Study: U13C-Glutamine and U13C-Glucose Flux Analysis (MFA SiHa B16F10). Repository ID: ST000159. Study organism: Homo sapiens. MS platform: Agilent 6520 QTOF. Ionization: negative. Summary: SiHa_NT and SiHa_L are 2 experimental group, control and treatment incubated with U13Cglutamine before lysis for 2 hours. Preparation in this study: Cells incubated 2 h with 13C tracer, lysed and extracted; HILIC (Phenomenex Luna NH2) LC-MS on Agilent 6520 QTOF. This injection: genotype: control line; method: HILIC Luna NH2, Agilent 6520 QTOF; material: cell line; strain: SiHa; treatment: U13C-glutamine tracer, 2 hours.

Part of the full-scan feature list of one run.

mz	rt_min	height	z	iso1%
194.905	0.65	3.6e3	1	22
248.972	1.22	5.2e3	-	-
325.024	1.97	4.2e3	1	26
286.912	2.02	4.9e3	-	-
186.973	2.15	5.9e3	-	-
445.186	2.29	1.1e4	-	-
205.160	2.30	8.1e3	-	-
473.218	2.32	1.2e4	1	33
599.231	2.45	4.6e3	1	51
405.156	2.50	1.1e4	1	33
996.010	2.50	9.0e3	-	-
223.028	2.50	4.5e3	-	-
313.080	2.50	3.7e3	-	-
165.042	2.50	3.5e3	-	-
239.061	2.52	5.5e3	-	-
211.079	2.54	5.7e3	-	-
264.160	2.57	1.5e4	1	22
391.286	2.57	8.9e3	1	30
966.997	2.60	6.2e3	-	-
580.361	2.62	6.7e3	1	39
584.363	2.62	3.5e3	-	-
554.345	2.64	1.3e4	1	30
582.376	2.65	1.4e4	1	34
388.155	2.74	2.4e4	1	28
805.986	2.77	1.7e4	-	-
1040.039	2.77	9.7e3	1	26
966.001	2.77	8.5e3	-	-
285.045	2.84	7.6e3	-	-
361.007	2.84	5.6e3	-	-
248.972	2.84	5.1e3	-	-
215.032	2.85	4.2e4	-	-
217.036	2.85	1.7e4	-	-
335.225	2.92	5.4e3	1	26
439.270	2.92	4.0e3	1	27
865.502	2.94	1.8e4	1	54
395.246	2.95	5.2e3	1	27
421.226	2.97	6.1e4	1	23
733.549	2.97	1.4e4	1	45
867.514	2.97	9.2e3	1	46
321.210	2.97	7.0e3	1	20
